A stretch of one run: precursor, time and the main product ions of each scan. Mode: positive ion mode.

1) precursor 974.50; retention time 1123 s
{"mz_values": [546.3256, 620.4250, 676.3971, 846.2433, 953.3162, 958.1624, 962.4818, 962.6216, 963.6291, 964.4631], "intensity_values": [75, 43, 59, 41, 53, 48, 44, 100, 73, 57]}

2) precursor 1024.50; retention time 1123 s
{"mz_values": [547.3384, 946.1716, 1005.4938, 1007.4741, 1008.8641, 1011.6519, 1013.5598, 1017.5602, 1018.4635, 1020.5372], "intensity_values": [72, 87, 100, 54, 64, 76, 76, 93, 50, 86]}

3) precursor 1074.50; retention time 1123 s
{"mz_values": [956.1819, 1052.8707, 1053.5206, 1054.6678, 1054.9338, 1058.1378, 1061.6876, 1064.7056, 1068.2037, 1071.6044], "intensity_values": [55, 57, 51, 100, 57, 57, 45, 57, 58, 100]}

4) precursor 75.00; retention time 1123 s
{"mz_values": [53.0000, 53.0384, 56.0492, 59.0480, 60.0431, 60.0787, 61.0266, 69.0435, 70.0628, 72.0784], "intensity_values": [17, 5, 5, 100, 7, 5, 4, 19, 8, 8]}

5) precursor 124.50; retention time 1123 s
{"mz_values": [58.0652, 59.0487, 59.0729, 65.0387, 73.0640, 107.0660, 114.0909, 118.0866, 121.0274, 122.0956], "intensity_values": [65, 34, 12, 20, 18, 13, 12, 100, 18, 22]}

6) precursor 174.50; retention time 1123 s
{"mz_values": [77.0382, 91.0542, 102.0929, 105.0348, 135.0453, 149.0234, 158.1548, 162.1151, 163.0400, 163.0753], "intensity_values": [28, 16, 17, 27, 34, 35, 100, 16, 21, 24]}

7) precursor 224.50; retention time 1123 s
{"mz_values": [93.0691, 129.0682, 149.0235, 159.0657, 161.0955, 177.0529, 203.1052, 205.1586, 207.1659, 220.1794], "intensity_values": [28, 19, 77, 35, 46, 21, 22, 100, 20, 38]}

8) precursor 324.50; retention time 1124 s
{"mz_values": [91.0516, 95.0833, 105.0317, 112.8943, 147.0791, 163.0743, 164.0766, 279.2320, 304.3030, 313.2360], "intensity_values": [9, 8, 36, 9, 23, 100, 15, 9, 20, 8]}

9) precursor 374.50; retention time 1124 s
{"mz_values": [57.0703, 101.0965, 105.0339, 163.0764, 164.0802, 199.0742, 257.0734, 299.1647, 300.1673, 365.1388], "intensity_values": [9, 9, 12, 100, 25, 55, 9, 76, 15, 18]}

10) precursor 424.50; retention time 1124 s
{"mz_values": [85.0287, 199.0725, 299.1633, 300.1665, 399.2528, 400.3437, 401.2572, 401.3441, 411.2553, 421.2344], "intensity_values": [19, 15, 20, 18, 46, 100, 14, 48, 14, 47]}

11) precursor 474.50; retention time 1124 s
{"mz_values": [184.0742, 341.0170, 371.2084, 429.0874, 445.1229, 457.3023, 464.3069, 465.2570, 467.2667, 471.3297], "intensity_values": [77, 84, 62, 70, 100, 89, 65, 98, 62, 78]}

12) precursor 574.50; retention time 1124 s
{"mz_values": [550.6256, 553.3141, 554.3311, 559.4677, 562.3049, 563.3235, 564.4371, 569.3210, 570.3281, 571.3290], "intensity_values": [56, 90, 38, 37, 43, 53, 42, 100, 47, 41]}

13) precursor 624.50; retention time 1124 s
{"mz_values": [355.0693, 603.4064, 610.1870, 611.1853, 612.1791, 615.4207, 616.1802, 619.3836, 620.4087, 621.4102], "intensity_values": [45, 24, 63, 27, 35, 24, 31, 100, 91, 51]}

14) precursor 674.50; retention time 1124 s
{"mz_values": [184.0729, 429.0907, 653.4293, 655.3304, 662.3887, 663.4217, 664.4647, 665.4629, 666.4415, 667.3765], "intensity_values": [44, 34, 28, 49, 34, 31, 100, 53, 46, 28]}

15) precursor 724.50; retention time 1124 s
{"mz_values": [184.0732, 701.5537, 703.5769, 704.5786, 705.5841, 708.5022, 709.4127, 711.4188, 711.5411, 717.4009], "intensity_values": [78, 15, 100, 52, 23, 16, 10, 12, 12, 14]}

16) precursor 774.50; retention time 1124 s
{"mz_values": [184.0727, 421.2294, 437.2052, 438.2116, 752.5161, 753.4573, 756.5591, 758.2117, 768.5555, 769.4947], "intensity_values": [50, 68, 100, 23, 42, 32, 28, 26, 25, 34]}

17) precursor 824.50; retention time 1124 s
{"mz_values": [399.2495, 421.2306, 437.2083, 438.2130, 439.2055, 806.5541, 807.4594, 808.4384, 819.4849, 820.4995], "intensity_values": [51, 49, 100, 26, 16, 13, 21, 13, 13, 13]}

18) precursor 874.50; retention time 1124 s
{"mz_values": [851.4792, 852.4789, 853.4856, 854.4954, 857.5464, 862.5079, 862.6118, 863.6151, 865.5403, 874.5081], "intensity_values": [100, 49, 26, 31, 19, 19, 39, 21, 21, 22]}

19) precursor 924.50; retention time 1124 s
{"mz_values": [901.5635, 902.5417, 906.5041, 907.2736, 907.6003, 908.2512, 912.7117, 914.5901, 918.6096, 919.6086], "intensity_values": [26, 26, 22, 31, 22, 39, 31, 31, 100, 51]}

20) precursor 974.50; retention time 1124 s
{"mz_values": [602.4616, 902.1999, 954.5302, 958.1697, 960.1324, 962.1677, 962.6240, 966.6602, 967.5816, 972.1216], "intensity_values": [53, 67, 72, 61, 58, 77, 75, 81, 100, 90]}

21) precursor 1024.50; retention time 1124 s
{"mz_values": [958.1706, 1001.6107, 1003.3735, 1007.6805, 1008.5413, 1008.6400, 1010.6658, 1014.5750, 1015.4205, 1021.0989], "intensity_values": [63, 53, 59, 88, 64, 71, 53, 100, 53, 47]}

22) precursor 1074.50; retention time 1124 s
{"mz_values": [1051.4874, 1054.8168, 1055.5074, 1063.6066, 1066.6124, 1067.7147, 1069.5846, 1071.6420, 1072.0198, 1072.6060], "intensity_values": [59, 53, 86, 40, 53, 47, 100, 94, 47, 53]}

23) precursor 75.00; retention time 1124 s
{"mz_values": [53.0025, 53.0378, 57.0531, 59.0488, 60.0481, 60.0819, 61.0306, 69.0450, 70.0651, 73.0638], "intensity_values": [11, 5, 4, 100, 11, 4, 7, 21, 5, 12]}

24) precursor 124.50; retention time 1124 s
{"mz_values": [58.0662, 59.0493, 59.0727, 65.0405, 73.0651, 77.0391, 91.0546, 109.0091, 118.0869, 119.0915], "intensity_values": [75, 25, 23, 23, 18, 16, 14, 14, 100, 22]}

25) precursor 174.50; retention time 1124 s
{"mz_values": [77.0395, 105.0337, 117.0640, 121.0305, 135.0454, 149.0239, 156.0847, 158.1543, 159.1579, 162.1148], "intensity_values": [30, 47, 27, 23, 48, 51, 24, 100, 22, 28]}

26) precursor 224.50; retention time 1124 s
{"mz_values": [119.0845, 149.0211, 159.0626, 161.0938, 165.0538, 205.1570, 206.1626, 214.2247, 217.1058, 220.1815], "intensity_values": [21, 80, 26, 61, 27, 100, 22, 20, 20, 34]}

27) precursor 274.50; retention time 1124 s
{"mz_values": [57.0687, 121.0283, 149.0217, 150.0239, 161.0943, 205.0848, 235.1665, 256.2985, 262.1443, 270.2986], "intensity_values": [4, 3, 100, 12, 6, 8, 5, 10, 3, 11]}

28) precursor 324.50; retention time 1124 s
{"mz_values": [91.0523, 105.0319, 112.8941, 147.0788, 163.0743, 164.0786, 304.2990, 305.2978, 307.2255, 317.2099], "intensity_values": [9, 24, 7, 21, 100, 14, 22, 9, 8, 7]}

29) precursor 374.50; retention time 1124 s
{"mz_values": [101.0959, 105.0340, 163.0765, 164.0789, 199.0741, 257.0730, 299.1639, 300.1682, 329.2478, 365.1400], "intensity_values": [12, 16, 100, 14, 67, 14, 83, 17, 12, 20]}

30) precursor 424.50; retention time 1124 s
{"mz_values": [85.0292, 199.0737, 299.1610, 399.2498, 400.3418, 401.2603, 401.3454, 403.2229, 411.2491, 421.2328], "intensity_values": [20, 17, 20, 47, 100, 16, 46, 19, 18, 47]}

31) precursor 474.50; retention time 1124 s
{"mz_values": [59.0611, 184.0720, 341.0167, 371.2064, 445.1227, 451.3400, 457.3054, 463.3378, 465.2642, 467.2606], "intensity_values": [61, 88, 78, 78, 89, 67, 100, 70, 91, 75]}

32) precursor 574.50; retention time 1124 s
{"mz_values": [341.3011, 550.6283, 553.3140, 559.4677, 560.3135, 561.3135, 563.3328, 569.3222, 570.3271, 571.3242], "intensity_values": [34, 62, 64, 52, 40, 55, 39, 100, 52, 41]}

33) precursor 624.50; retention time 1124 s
{"mz_values": [341.3075, 355.0718, 610.1866, 611.1880, 612.1917, 615.4462, 616.1821, 619.3838, 620.4325, 621.4073], "intensity_values": [27, 41, 69, 50, 30, 29, 27, 100, 80, 43]}

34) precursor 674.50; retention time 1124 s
{"mz_values": [184.0730, 429.0902, 600.4719, 653.4285, 655.3227, 661.2979, 663.4226, 664.4681, 665.4634, 666.4114], "intensity_values": [42, 33, 34, 42, 44, 31, 64, 100, 44, 30]}

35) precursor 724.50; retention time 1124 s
{"mz_values": [184.0735, 381.1055, 703.4355, 703.5750, 704.5700, 705.5843, 708.4952, 713.4501, 717.3942, 720.5311], "intensity_values": [100, 20, 14, 100, 65, 20, 25, 14, 16, 15]}

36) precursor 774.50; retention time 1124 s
{"mz_values": [184.0748, 421.2284, 437.2056, 752.5149, 754.5326, 756.5594, 758.5597, 759.2144, 763.4198, 768.5437], "intensity_values": [43, 57, 100, 42, 26, 41, 26, 27, 30, 28]}

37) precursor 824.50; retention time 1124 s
{"mz_values": [399.2533, 400.2578, 421.2367, 437.2085, 438.2172, 439.2166, 807.4465, 808.4844, 809.4660, 819.4911], "intensity_values": [58, 13, 51, 100, 16, 13, 29, 10, 10, 13]}

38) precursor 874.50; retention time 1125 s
{"mz_values": [437.2013, 851.4728, 852.4761, 853.4855, 854.4976, 858.5652, 862.6200, 863.4708, 863.6240, 870.6061], "intensity_values": [20, 100, 55, 26, 24, 16, 42, 18, 23, 17]}

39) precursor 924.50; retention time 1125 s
{"mz_values": [828.2404, 864.2654, 902.6011, 906.2560, 907.9293, 909.5279, 910.2755, 918.6076, 919.6023, 922.6215], "intensity_values": [27, 26, 26, 27, 35, 35, 29, 100, 59, 37]}

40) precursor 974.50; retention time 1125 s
{"mz_values": [620.4758, 694.3911, 900.2012, 956.5261, 961.5900, 962.6559, 963.5580, 966.6602, 970.6030, 972.5587], "intensity_values": [56, 62, 100, 63, 73, 63, 66, 80, 63, 66]}

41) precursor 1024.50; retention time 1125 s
{"mz_values": [1001.2755, 1002.0667, 1005.0014, 1005.5656, 1006.6744, 1006.9005, 1008.6400, 1013.4537, 1015.4418, 1016.6469], "intensity_values": [36, 68, 32, 45, 62, 32, 100, 41, 41, 41]}

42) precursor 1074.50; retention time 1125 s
{"mz_values": [964.1373, 990.0995, 994.1054, 1056.8660, 1057.4353, 1059.6873, 1060.6815, 1064.5342, 1071.3818, 1072.4689], "intensity_values": [57, 77, 63, 79, 60, 60, 85, 100, 70, 60]}

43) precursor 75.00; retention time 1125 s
{"mz_values": [53.0021, 55.0557, 56.0503, 59.0489, 60.0492, 60.0799, 61.0298, 69.0442, 70.0629, 72.0797], "intensity_values": [18, 6, 5, 100, 6, 8, 14, 13, 10, 8]}

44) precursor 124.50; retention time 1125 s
{"mz_values": [58.0652, 59.0492, 59.0744, 65.0373, 73.0644, 91.0524, 118.0863, 119.0879, 121.0287, 122.0964], "intensity_values": [29, 25, 10, 10, 23, 9, 100, 22, 13, 14]}

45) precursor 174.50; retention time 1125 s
{"mz_values": [77.0370, 105.0317, 135.0425, 135.1011, 149.0222, 158.1512, 161.0979, 162.1115, 163.0766, 172.1054], "intensity_values": [29, 32, 23, 22, 54, 100, 18, 20, 20, 17]}

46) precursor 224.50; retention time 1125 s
{"mz_values": [149.0224, 159.0626, 161.0945, 165.0551, 203.1063, 205.1562, 206.1604, 207.1652, 219.1752, 220.1835], "intensity_values": [100, 30, 56, 35, 35, 100, 26, 32, 23, 53]}

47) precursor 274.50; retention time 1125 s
{"mz_values": [57.0706, 121.0290, 149.0234, 150.0259, 161.0936, 205.0874, 235.1689, 256.2981, 262.1470, 270.3152], "intensity_values": [6, 5, 100, 9, 9, 8, 4, 12, 5, 7]}

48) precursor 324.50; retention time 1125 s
{"mz_values": [105.0337, 112.8952, 147.0810, 163.0760, 164.0797, 304.3005, 305.3050, 311.2529, 313.2394, 317.1174], "intensity_values": [23, 8, 18, 100, 10, 23, 7, 6, 6, 6]}

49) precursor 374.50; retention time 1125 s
{"mz_values": [101.0962, 105.0336, 163.0762, 164.0797, 199.0739, 257.0732, 299.1642, 300.1674, 329.2484, 365.1388], "intensity_values": [12, 14, 100, 22, 61, 12, 77, 15, 10, 20]}

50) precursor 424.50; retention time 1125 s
{"mz_values": [85.0267, 199.0726, 299.1611, 399.2498, 400.2527, 400.3402, 401.2543, 401.3432, 411.2484, 421.2335], "intensity_values": [19, 21, 22, 48, 27, 100, 24, 58, 24, 57]}

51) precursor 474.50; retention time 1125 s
{"mz_values": [184.0733, 241.0721, 297.1328, 341.0183, 371.2097, 445.1263, 457.2946, 461.3317, 465.2634, 467.2623], "intensity_values": [68, 68, 79, 78, 79, 72, 82, 53, 100, 97]}

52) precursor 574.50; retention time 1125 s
{"mz_values": [157.1240, 341.3035, 550.6263, 553.3180, 559.4705, 563.3331, 565.3399, 569.3254, 570.3345, 571.3417], "intensity_values": [47, 53, 75, 82, 57, 67, 51, 100, 47, 44]}

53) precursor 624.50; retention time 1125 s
{"mz_values": [341.3076, 355.0715, 610.1879, 611.1911, 612.1896, 615.4331, 616.1840, 619.3868, 620.4059, 621.3986], "intensity_values": [32, 50, 83, 55, 30, 24, 25, 100, 74, 43]}

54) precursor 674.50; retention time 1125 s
{"mz_values": [184.0725, 429.0867, 616.1665, 653.4364, 655.3345, 659.3735, 663.4212, 664.4633, 665.4398, 669.4084], "intensity_values": [53, 46, 42, 55, 46, 43, 28, 93, 100, 29]}

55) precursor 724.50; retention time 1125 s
{"mz_values": [184.0718, 365.1337, 381.1126, 437.2079, 703.5682, 704.5743, 705.5815, 707.4077, 708.4444, 708.4989], "intensity_values": [80, 11, 15, 12, 100, 41, 16, 14, 13, 11]}

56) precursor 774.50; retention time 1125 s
{"mz_values": [184.0733, 421.2317, 437.2046, 752.5168, 756.5551, 758.2289, 759.2277, 763.4140, 764.4257, 770.5022], "intensity_values": [42, 61, 100, 47, 44, 29, 26, 25, 28, 19]}

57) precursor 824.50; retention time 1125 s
{"mz_values": [399.2511, 421.2354, 437.2075, 438.2101, 439.2069, 807.4494, 808.4516, 817.4769, 818.5031, 819.4910], "intensity_values": [40, 49, 100, 23, 12, 27, 13, 9, 11, 11]}

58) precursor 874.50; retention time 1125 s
{"mz_values": [437.1984, 669.4399, 851.4778, 852.4819, 856.5334, 857.5635, 862.6212, 863.6057, 865.4297, 867.5399], "intensity_values": [18, 13, 100, 23, 13, 16, 34, 32, 13, 17]}

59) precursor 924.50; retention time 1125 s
{"mz_values": [750.3474, 754.3235, 905.4987, 906.2495, 908.2636, 913.5289, 918.5948, 919.6313, 921.5230, 922.0021], "intensity_values": [63, 40, 40, 39, 44, 35, 98, 47, 100, 36]}

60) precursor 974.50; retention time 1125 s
{"mz_values": [900.2055, 956.1658, 958.1580, 960.1500, 962.6353, 963.6245, 965.5085, 966.6391, 968.5728, 969.4256], "intensity_values": [58, 42, 49, 47, 55, 80, 68, 100, 68, 39]}

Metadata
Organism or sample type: Homo sapiens
Acquired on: TripleTOF 5600+
Material: serum
Method: SWATH positive mode
Clinical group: NASH with hepatocellular carcinoma
Dataset: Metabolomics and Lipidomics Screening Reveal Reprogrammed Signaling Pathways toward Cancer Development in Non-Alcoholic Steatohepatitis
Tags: NASH, HCC, Cancer, Metabolomics
